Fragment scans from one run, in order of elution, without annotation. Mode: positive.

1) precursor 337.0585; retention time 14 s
Peak m/z,I(rel) (%)
82.9452,1.9
90.9758,4.3
96.9198,10.4
138.0468,1.9
155.0882,2.3
156.8755,2.8
175.0417,3.9
182.0400,3.4
190.0018,2.8
203.0072,2.2
203.0727,3.5
204.0219,12.9
214.8881,2.6
216.8841,2.0
218.9095,2.6
220.0239,1.9
221.0889,3.1
233.0498,3.0
235.0637,2.0
247.0699,4.0
261.0424,2.2
268.7790,2.0
268.8622,2.0
278.8994,2.6
279.0552,5.7
291.0439,2.3
295.0408,2.0
337.0598,100.0

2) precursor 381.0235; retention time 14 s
Peak m/z,I(rel) (%)
80.9470,21.5
82.9438,5.8
112.8920,4.8
114.8918,4.4
134.0187,6.8
138.9072,7.7
149.9919,3.6
150.0160,4.9
160.0300,4.2
191.0436,5.5
196.8623,12.5
198.8601,14.5
199.9841,6.9
203.0507,100.0
204.0619,4.2
208.8895,6.4
222.9057,3.5
228.0089,4.0
231.9551,3.8
260.8419,4.3
264.8568,4.7
282.9012,3.4
308.0139,3.5
314.8163,4.2
318.9832,3.9
323.0172,10.6
379.4629,5.0
381.0257,38.9

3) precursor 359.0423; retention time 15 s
Peak m/z,I(rel) (%)
80.9491,1.0
114.8931,1.9
131.9991,1.4
134.0182,1.4
138.0503,1.0
160.0306,1.9
182.9007,0.9
187.0439,0.9
199.9875,4.1
204.0224,4.6
210.0135,1.0
226.0079,1.4
243.0296,1.1
253.0538,1.0
255.0334,2.6
257.0461,1.8
263.7938,1.0
269.0104,0.9
269.0469,22.2
270.0492,1.6
271.0347,1.0
271.0613,1.3
300.9402,0.9
301.0411,5.1
302.0382,1.0
313.0350,1.2
315.0532,4.2
359.0436,100.0

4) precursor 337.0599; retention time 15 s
Peak m/z,I(rel) (%)
96.9226,0.9
131.9999,2.6
138.0515,3.0
146.0161,1.5
158.8702,0.7
160.0345,1.9
164.0323,0.8
175.0428,2.2
177.0658,0.8
178.0046,2.6
187.0416,0.9
189.0596,1.1
203.0429,1.3
203.0766,4.6
204.0224,14.3
217.0561,1.3
221.0483,0.7
221.0871,3.1
233.0508,4.3
247.0669,1.3
248.0697,0.7
278.0436,1.2
279.0540,8.9
280.0580,0.9
281.0547,0.8
293.0780,1.4
301.0492,1.1
337.0609,100.0

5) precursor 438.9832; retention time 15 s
Peak m/z,I(rel) (%)
80.9460,11.8
82.9436,7.2
96.9195,3.8
154.9798,3.5
198.8760,3.7
203.0584,3.3
206.8983,3.3
207.0116,3.8
256.8168,4.3
257.9434,3.5
258.8120,4.2
261.0178,5.8
261.0486,5.4
274.8423,3.4
381.0264,18.8
382.0282,6.4
390.9808,4.0
403.0092,100.0
404.0087,15.4

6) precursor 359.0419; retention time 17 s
Peak m/z,I(rel) (%)
132.0027,1.1
134.0227,1.4
138.0511,2.2
165.0539,0.9
175.0429,1.1
180.9005,1.0
189.0294,1.2
189.0639,1.0
192.0175,1.0
199.9908,1.5
204.0232,1.8
214.9596,0.9
228.0152,0.9
255.0306,3.5
257.0672,0.9
260.9907,1.0
269.0468,16.1
270.0543,2.6
283.0242,1.1
287.0499,3.9
288.0566,1.6
301.0411,3.7
302.0339,1.5
309.6726,1.1
313.0418,0.9
315.0497,2.6
342.0251,1.1
359.0424,100.0

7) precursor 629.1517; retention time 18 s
Peak m/z,I(rel) (%)
315.0778,12.6
337.0598,100.0
338.0642,11.3
629.1541,6.3

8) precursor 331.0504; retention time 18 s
Peak m/z,I(rel) (%)
80.9469,3.8
124.0058,4.9
151.0226,4.3
179.0481,3.0
181.0253,2.8
181.0615,3.3
183.0394,2.8
203.0507,5.6
205.0465,2.7
207.0411,6.0
210.9350,2.8
211.0654,2.8
213.0464,3.1
225.0520,15.4
226.0534,3.3
226.9262,4.1
242.9954,2.5
243.0614,5.9
245.0005,3.6
261.0412,3.1
261.0763,7.0
269.0434,4.7
271.0449,2.9
287.0515,6.5
288.0544,2.9
289.0373,3.0
305.0614,12.8
331.0490,100.0

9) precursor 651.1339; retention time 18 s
Peak m/z,I(rel) (%)
269.0439,6.1
315.0781,100.0
316.0822,10.7
359.0414,63.2
360.0452,7.8
381.0246,3.8
403.0072,5.1
651.1348,26.6

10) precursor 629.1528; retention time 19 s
Peak m/z,I(rel) (%)
204.0223,3.3
315.0771,12.2
337.0598,100.0
338.0626,12.3
629.1528,9.1

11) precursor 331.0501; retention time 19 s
Peak m/z,I(rel) (%)
96.9206,5.6
124.9731,3.5
128.0014,2.7
138.0248,2.7
162.9495,5.3
170.0479,2.8
181.0605,4.3
183.0443,3.8
200.0149,3.2
203.0558,5.8
205.0600,3.1
215.0305,2.7
217.9512,3.6
222.8805,2.8
225.0519,13.9
227.0296,2.8
241.0486,3.9
243.0652,16.2
251.0293,3.5
261.0733,7.0
269.0461,2.7
287.0528,18.8
288.0866,3.4
289.0284,2.8
297.9498,4.3
300.2717,3.0
305.0648,13.6
331.0522,100.0

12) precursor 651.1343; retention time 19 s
Peak m/z,I(rel) (%)
203.0522,4.9
315.0785,100.0
316.0825,19.9
359.0437,64.0
360.0435,10.0
403.0055,4.9
651.1360,43.3

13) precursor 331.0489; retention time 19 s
Peak m/z,I(rel) (%)
80.9489,4.0
139.9964,4.1
142.0159,2.9
179.0188,4.8
181.0649,6.4
193.9974,2.6
199.0735,10.0
207.0432,7.0
213.0522,3.7
214.0518,3.5
215.0704,2.8
216.0096,2.6
217.0497,2.6
235.0915,3.1
243.0625,17.6
244.0688,4.1
251.0386,6.3
257.0737,3.3
261.0708,11.4
269.0399,4.9
287.0555,19.3
288.0596,5.3
292.9771,2.9
296.9317,4.2
303.0450,3.5
305.0660,21.2
306.0702,9.0
331.0500,100.0

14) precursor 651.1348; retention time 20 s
Peak m/z,I(rel) (%)
269.0469,7.1
315.0787,100.0
316.0889,7.5
337.0615,3.6
359.0412,58.8
360.0467,12.8
361.0482,4.3
651.1309,24.5

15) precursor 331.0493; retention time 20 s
Peak m/z,I(rel) (%)
123.9996,3.5
139.0162,2.6
153.0318,3.6
162.0463,4.5
165.0093,3.0
166.9076,3.5
169.0265,2.5
172.0244,3.1
179.0459,3.0
181.0634,3.6
183.0445,4.2
190.0031,3.9
199.0695,2.6
200.0680,3.1
203.0594,5.1
218.0380,4.1
224.9687,2.9
225.0521,8.9
226.0593,5.7
227.0350,2.9
236.9861,3.6
243.0593,10.8
251.0278,4.6
261.0742,16.8
287.0512,20.7
305.0626,5.3
307.0648,3.2
331.0536,100.0

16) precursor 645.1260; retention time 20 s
Peak m/z,I(rel) (%)
263.0291,9.2
274.9498,7.5
303.0203,7.5
305.0671,7.8
309.0390,8.1
315.0826,34.5
331.0402,8.4
337.0381,8.4
353.0290,100.0
354.0382,33.2
355.0193,8.4
358.9839,10.0
359.0438,16.7
360.0472,9.2
371.0378,28.6
381.0273,10.8
403.0155,7.5
405.9377,9.7
423.9511,12.1
450.0190,9.7
478.9911,9.2
492.0542,9.2
496.9366,8.4
500.8819,8.4
536.9018,8.4
555.0397,8.1
574.8305,9.2
617.0120,11.3

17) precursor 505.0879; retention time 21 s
Peak m/z,I(rel) (%)
169.0181,6.1
235.0661,3.9
236.9929,12.1
257.0222,3.6
258.9671,5.6
275.0666,3.8
277.0374,7.9
278.0261,3.5
279.0454,3.9
293.0352,3.6
317.0497,4.2
325.0044,5.3
333.9723,3.8
337.0070,7.3
337.0607,100.0
338.0651,22.8
339.0692,6.1
352.9857,6.4
359.0269,6.7
359.0524,5.3
375.0113,7.3
381.0349,3.2
385.8267,3.3
439.9890,4.2

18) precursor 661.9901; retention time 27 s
Peak m/z,I(rel) (%)
241.9587,6.3
244.8752,7.7
317.9650,6.6
375.0601,11.3
404.0112,8.0
436.9733,8.8
462.9842,13.8
465.0394,5.8
479.0179,7.4
481.9904,8.5
538.9924,7.2
569.8705,7.7
573.0569,10.2
622.0379,20.7
647.0906,7.2
659.9857,100.0
660.0851,6.3

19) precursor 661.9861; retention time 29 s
Peak m/z,I(rel) (%)
151.0483,6.8
154.0086,16.9
216.9218,7.5
237.8781,7.8
315.0886,10.7
328.9625,6.8
331.0457,8.8
331.1104,9.4
359.0556,9.4
373.9302,12.1
375.0026,11.4
403.0075,16.6
426.8780,9.4
440.9004,15.0
444.0220,7.8
456.0615,10.1
465.8582,10.4
479.9825,7.8
546.0486,8.5
556.1092,12.4
576.8495,6.2
622.0253,39.4
659.9906,100.0
661.9925,7.2

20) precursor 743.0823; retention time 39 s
Peak m/z,I(rel) (%)
122.0544,11.4
123.0548,7.0
210.0513,9.5
226.0250,5.9
242.9144,4.2
351.9907,4.2
475.9656,6.3
492.9753,5.3
536.8787,6.1
539.4869,4.6
562.0662,5.3
593.0863,4.4
612.0685,3.8
620.9011,5.3
623.0065,3.4
625.0151,4.0
644.0137,100.0
645.0301,20.1
649.7621,3.4
668.9659,4.2

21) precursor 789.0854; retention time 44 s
Peak m/z,I(rel) (%)
166.0824,9.2
168.0635,100.0
169.0628,9.2
382.8403,13.9
420.8715,8.7
465.9409,6.1
488.7555,6.9
492.7604,11.3
592.7397,12.7
604.8301,5.8
622.0327,23.4
632.9675,8.7
666.9942,12.1
681.0739,6.4
684.7623,7.2
711.8132,6.4
761.8392,4.9

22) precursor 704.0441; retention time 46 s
Peak m/z,I(rel) (%)
338.9561,5.3
384.7920,3.2
391.0004,4.5
534.9432,3.7
556.7880,3.7
644.0132,100.0
645.0193,13.3

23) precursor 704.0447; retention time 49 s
Peak m/z,I(rel) (%)
80.9480,5.3
368.1842,3.6
497.8048,5.7
558.4221,5.0
571.9485,5.3
644.0122,100.0
644.4021,3.1
645.0166,17.4
646.0464,6.4
653.2222,3.4
685.9768,3.1

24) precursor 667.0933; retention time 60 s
Peak m/z,I(rel) (%)
218.9670,6.8
348.0313,8.7
418.8855,6.2
430.9155,8.7
476.7340,14.6
477.0008,8.1
530.9873,11.5
582.8989,5.0
622.0276,100.0
623.0312,11.2
641.0137,9.6
647.8463,10.6

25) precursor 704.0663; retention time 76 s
Peak m/z,I(rel) (%)
80.9471,4.1
179.1392,3.5
250.0565,3.1
415.7648,3.6
456.7950,4.2
498.0164,3.8
509.7858,4.2
540.8029,3.0
587.3751,4.0
642.8713,3.8
643.9374,3.5
644.0111,100.0
645.0115,17.0
646.0074,4.2
684.9916,3.5

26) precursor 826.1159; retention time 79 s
Peak m/z,I(rel) (%)
167.9372,8.4
188.0739,12.2
189.0701,4.6
205.0974,23.2
206.0996,11.6
249.0310,4.4
438.1109,4.8
439.1180,7.2
470.1142,3.6
509.0835,6.5
526.8391,4.6
558.0143,5.3
565.0064,3.8
587.9764,3.4
621.9076,11.6
621.9805,9.3
622.0333,100.0
623.0251,7.8
624.0352,6.7
631.7847,4.2
643.9999,3.8
693.8524,7.6
697.9849,4.8
719.0414,4.6
795.8840,3.4
824.1278,3.6

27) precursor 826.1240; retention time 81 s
Peak m/z,I(rel) (%)
144.0808,5.4
188.0661,13.4
189.0746,4.0
203.0576,3.8
205.0161,3.5
205.0988,41.9
206.0978,4.5
227.0842,4.5
368.9858,3.3
420.9484,7.5
495.9934,4.1
508.8928,5.7
539.9927,5.4
553.9225,5.4
558.0119,6.1
622.0322,100.0
623.0298,12.4
653.1213,3.3
672.1260,3.5
692.7569,3.3
700.1265,5.6
751.1139,5.4
767.1166,3.0
768.7384,3.7
782.0204,4.5

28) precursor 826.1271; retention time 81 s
Peak m/z,I(rel) (%)
146.0588,4.1
186.9613,3.6
188.0673,16.9
189.0709,4.7
205.0970,21.7
206.0859,5.7
249.0547,9.5
369.1228,3.0
393.9708,3.4
540.0168,7.0
620.7589,3.2
621.9360,6.0
622.0297,100.0
622.2955,4.1
623.0220,13.3
626.0726,3.0
642.8266,4.8
662.4631,6.1
679.1220,3.2
691.9609,3.6
695.9893,4.3
696.0937,3.9
780.9134,3.8

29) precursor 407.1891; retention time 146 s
Peak m/z,I(rel) (%)
80.9485,4.8
113.0351,8.8
175.1162,7.5
212.8889,5.3
275.1124,10.7
301.1313,5.3
304.9369,8.0
307.0384,6.1
348.9284,5.6
349.1762,10.2
350.1769,7.0
352.9994,6.7
402.2079,5.6
405.2590,4.3
407.1902,100.0

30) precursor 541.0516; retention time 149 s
Peak m/z,I(rel) (%)
156.0102,48.5
157.0091,4.7
157.1095,7.1
158.0088,5.6
250.1451,6.8
271.0298,100.0
272.0312,26.3
273.0220,14.8
273.0881,4.5
274.8735,5.7
314.8623,3.1
314.9961,8.3
344.9995,4.9
368.9761,7.3
380.7964,4.0
384.9716,4.3
388.2776,4.3
404.9143,5.0
411.0281,7.0
440.7235,4.3
480.9881,8.7
512.9362,4.2
514.8629,5.6
532.7902,6.3
539.1163,3.3

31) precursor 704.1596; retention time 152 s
Peak m/z,I(rel) (%)
84.9121,5.0
84.9603,6.5
86.0960,4.5
97.0284,6.0
144.0629,10.1
168.0634,3.8
204.0579,6.0
216.9204,4.7
233.9678,5.6
245.1272,7.7
266.1509,5.1
266.9672,6.6
274.0930,4.1
282.1872,3.9
292.1031,8.1
366.1434,4.4
410.1117,3.9
427.8557,5.4
456.2490,6.9
581.9001,4.2
604.3287,4.4
605.0969,6.2
619.8196,5.3
626.6987,5.7
634.6193,5.9
644.0162,100.0
645.0076,20.2
664.3306,4.8

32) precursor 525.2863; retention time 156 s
Peak m/z,I(rel) (%)
183.0897,7.3
197.0603,5.0
285.1890,5.7
314.9785,8.8
346.1557,10.0
377.9621,5.5
378.8373,5.0
380.9080,10.4
388.2126,8.1
412.9106,4.7
422.1199,7.1
430.0090,8.1
444.8800,12.1
447.0783,8.1
468.0603,4.7
483.9760,6.6
484.9803,5.5
502.7690,8.1
502.9544,10.2
504.9392,4.5
517.2646,4.0
520.2225,4.0
525.2942,100.0

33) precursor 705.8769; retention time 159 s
Peak m/z,I(rel) (%)
186.1204,5.8
196.0602,4.1
311.0043,4.3
325.1796,4.1
378.1872,6.0
396.2614,5.6
396.9991,5.6
448.9349,4.1
455.6609,7.2
455.7691,9.3
521.0125,6.2
525.0174,4.7
526.8334,6.8
548.8414,4.9
553.1789,4.7
571.8503,4.5
584.7662,5.2
614.2925,3.7
637.3327,6.8
643.7551,3.5
644.0096,100.0
644.9516,3.9
645.0184,23.9
649.0115,4.3
693.3394,10.3
703.9496,8.9

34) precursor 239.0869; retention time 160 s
Peak m/z,I(rel) (%)
165.1254,12.1
198.9433,6.8
239.0891,100.0

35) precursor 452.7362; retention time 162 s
Peak m/z,I(rel) (%)
114.0848,53.1
135.0057,28.4
177.0976,69.1
190.9538,43.2
210.1457,88.9
211.1505,53.1
226.1299,35.8
263.1384,86.4
274.1516,48.1
281.1810,32.1
308.1876,38.3
322.1638,48.1
322.6735,69.1
327.2818,28.4
333.2101,51.9
347.7038,46.9
349.0056,28.4
350.1721,100.0
356.2020,34.6
370.1884,42.0
371.1760,34.6
371.2013,44.4
381.2399,35.8
392.2394,37.0
408.2233,43.2
435.3423,33.3
436.3320,35.8
451.2115,34.6

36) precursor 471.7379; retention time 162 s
Peak m/z,I(rel) (%)
86.0955,85.8
132.1022,100.0
159.0878,24.8
232.8766,19.2
245.1760,21.3
251.1313,18.4
294.7923,14.9
296.1392,29.8
298.8459,27.7
312.8811,11.3
324.1418,18.4
330.8096,22.7
330.9784,26.2
341.1427,13.5
362.9761,26.2
373.1299,24.1
392.9609,14.9
397.6791,24.1
403.1611,16.3
410.0682,27.7
413.0361,19.2
415.0870,23.4
434.0665,12.8
434.1439,36.2
447.8688,24.8
453.1747,21.3
453.3385,12.1
469.1948,13.5

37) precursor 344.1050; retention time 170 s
Peak m/z,I(rel) (%)
151.0937,10.1
168.0978,6.2
169.0262,4.9
198.0535,9.6
198.0773,4.5
258.0330,6.6
270.0963,4.7
281.0721,6.2
282.0790,4.5
285.1149,4.9
299.1882,3.5
303.0164,5.4
310.0673,4.0
344.1092,100.0

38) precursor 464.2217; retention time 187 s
Peak m/z,I(rel) (%)
122.0228,9.3
137.0600,8.8
176.0697,6.0
228.0872,7.0
237.1725,4.8
243.0981,4.8
257.1225,9.3
265.1939,9.5
269.1242,4.8
288.1571,42.7
289.6933,6.8
290.1535,6.5
297.1244,25.4
298.1251,7.3
308.1115,8.0
318.1566,6.8
342.9917,5.0
347.8975,7.0
370.2057,6.5
383.0561,10.8
386.1951,5.5
388.1098,9.0
403.1208,6.0
404.1956,6.5
405.9286,10.6
424.9614,5.8
444.8315,5.8
464.2177,100.0

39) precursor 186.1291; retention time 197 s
Peak m/z,I(rel) (%)
75.0285,6.2
76.9299,5.2
79.0210,4.6
89.0316,4.8
125.9824,4.5
127.0946,7.2
145.0786,3.2
145.1048,19.7
146.9658,6.0
161.0982,4.4
163.0014,3.9
163.1134,100.0
164.1151,3.1
181.1247,21.1
186.1279,18.7

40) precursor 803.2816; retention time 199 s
Peak m/z,I(rel) (%)
85.0242,8.1
142.9327,9.1
164.9193,35.8
262.8859,100.0
264.8894,8.9
271.1945,8.4
292.1721,7.2
293.1793,7.4
311.1937,8.6
328.7806,8.1
344.1967,9.1
353.0359,6.9
445.0470,8.4
447.0243,6.7
490.0806,7.7
496.0898,13.6
510.9420,8.1
533.0900,21.7
534.0929,18.0
536.0946,7.9
537.4120,8.1
538.0478,6.4
544.0857,11.9
557.3531,7.7
600.7462,8.1
614.4036,7.2
628.5494,6.4
803.2933,14.6

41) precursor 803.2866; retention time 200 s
Peak m/z,I(rel) (%)
142.9424,12.9
215.1341,8.9
237.1681,10.9
254.0834,11.5
254.1981,8.7
262.8868,100.0
264.8832,8.9
277.9254,8.9
293.1855,19.3
312.8597,9.5
372.8279,9.5
414.1355,13.1
422.7880,9.8
423.9749,18.7
488.9601,8.7
515.2120,8.7
533.0846,16.8
534.0858,19.6
586.2761,10.6
595.5419,9.2
621.0229,10.1
670.3399,10.3
684.0291,9.8
714.1564,10.3
715.6311,10.3
743.6415,11.7
777.4214,8.9
803.2974,17.0

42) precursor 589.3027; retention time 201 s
Peak m/z,I(rel) (%)
84.0842,14.7
164.9177,8.1
185.0851,9.6
274.9899,10.2
284.8421,8.1
316.9214,8.7
319.9260,9.0
333.1803,8.1
344.1690,13.8
346.1832,11.4
348.2039,27.9
386.1818,8.7
391.2792,8.4
405.1996,10.8
406.1987,11.7
412.9337,9.6
421.2545,9.9
444.1335,10.2
445.0002,9.3
448.2097,9.0
464.2167,39.2
465.2191,46.1
466.2314,23.7
522.9696,8.7
530.2515,9.9
546.9501,10.2
558.0140,9.0
589.3081,100.0

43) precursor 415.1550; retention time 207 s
Peak m/z,I(rel) (%)
142.9377,100.0
144.9278,5.4
151.0750,7.7
185.1297,10.0
186.9026,5.4
210.9024,9.7
213.1614,8.2
255.2082,11.3
256.1987,11.0
296.8038,5.6
296.8413,4.6
301.1428,11.3
318.0874,9.7
387.0612,5.1
396.3061,5.4
413.2127,7.7
413.3147,7.2

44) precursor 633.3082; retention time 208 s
Peak m/z,I(rel) (%)
80.9491,9.7
133.0943,10.0
147.1133,8.0
175.0363,6.5
204.9845,7.2
281.2440,62.6
282.2501,8.5
298.9318,9.0
323.2618,9.7
329.1449,6.7
380.3060,9.0
383.3199,7.5
399.3457,10.7
414.8125,6.5
415.1549,9.7
418.3657,12.2
457.2113,13.5
457.2805,70.3
458.2769,21.2
460.8989,9.2
507.7437,6.7
517.0231,6.5
520.8826,10.2
561.1404,7.0
586.1522,8.5
600.1900,7.0
616.2362,7.0
633.3059,100.0

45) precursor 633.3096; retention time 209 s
Peak m/z,I(rel) (%)
162.0995,6.7
182.1418,6.2
199.0215,17.5
245.0210,7.6
265.1372,6.9
281.1855,6.7
281.2438,20.2
282.2550,12.9
313.8605,10.8
314.2576,6.2
318.8412,5.8
323.1356,9.7
344.8619,6.9
399.3252,8.4
400.3223,10.1
401.3238,5.6
416.9118,7.5
429.1759,11.2
457.2781,100.0
458.2785,31.3
542.9421,6.7
558.8735,5.6
561.6719,7.3
583.2360,7.3
586.9539,6.0
589.8978,6.0
615.2551,7.3
633.3146,98.7

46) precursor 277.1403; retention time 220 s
Peak m/z,I(rel) (%)
140.9881,8.1
173.0521,5.2
191.0722,5.9
273.1252,6.3
277.1388,100.0

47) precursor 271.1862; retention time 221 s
Peak m/z,I(rel) (%)
81.0703,8.7
88.0752,7.8
211.1579,12.9
215.9907,9.9
256.2643,10.2
271.1883,100.0

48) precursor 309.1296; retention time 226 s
Peak m/z,I(rel) (%)
177.0881,8.1
263.1633,8.6
303.9108,15.4
309.1293,100.0

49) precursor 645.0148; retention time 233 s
Peak m/z,I(rel) (%)
218.0323,81.0
237.0679,57.2
270.0056,97.7
307.1658,66.7
337.0247,38.1
400.6702,54.8
401.8710,73.8
416.8080,100.0
435.1970,81.0
458.8354,59.6
466.9283,42.9
482.8446,59.6
526.8878,88.1
530.7529,42.9
535.0324,57.2
540.7948,69.1
540.8429,52.4
546.8713,57.2
552.7788,85.8
575.0177,73.8
587.1943,61.9
589.2185,52.4
589.3067,40.5
610.3522,88.1

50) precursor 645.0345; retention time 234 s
Peak m/z,I(rel) (%)
116.9203,50.0
176.9474,57.7
181.0601,59.6
217.1234,36.5
298.8296,50.0
301.0694,44.2
302.1101,57.7
334.0508,78.8
374.7530,69.2
381.7924,82.7
394.7688,46.2
418.9780,48.1
420.2519,48.1
424.1395,100.0
433.0634,53.8
450.9089,50.0
453.6662,75.0
454.8988,57.7
458.8495,88.5
476.9882,36.5
481.8570,42.3
492.7354,65.4
492.8051,44.2
526.2413,59.6
544.9423,40.4
554.0300,50.0
582.9846,57.7
634.6911,38.4

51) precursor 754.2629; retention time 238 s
Peak m/z,I(rel) (%)
197.1042,7.7
212.1224,7.9
228.0474,8.4
264.1133,7.7
274.1122,8.2
285.0806,8.2
286.1290,22.4
299.1375,75.3
300.1505,13.3
301.1539,7.9
331.1116,12.8
341.1609,8.6
439.1054,7.2
443.2165,8.4
450.1174,9.8
451.1122,17.9
452.1129,8.6
468.1341,26.8
548.2640,7.9
584.2587,100.0
585.2577,22.1
668.9488,8.6
670.9628,8.4
696.8714,8.4
736.2319,13.5
736.2811,12.4
738.2362,7.2
738.2814,7.5

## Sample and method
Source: Homo sapiens
MS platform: maXis
Data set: DrugMetabolism
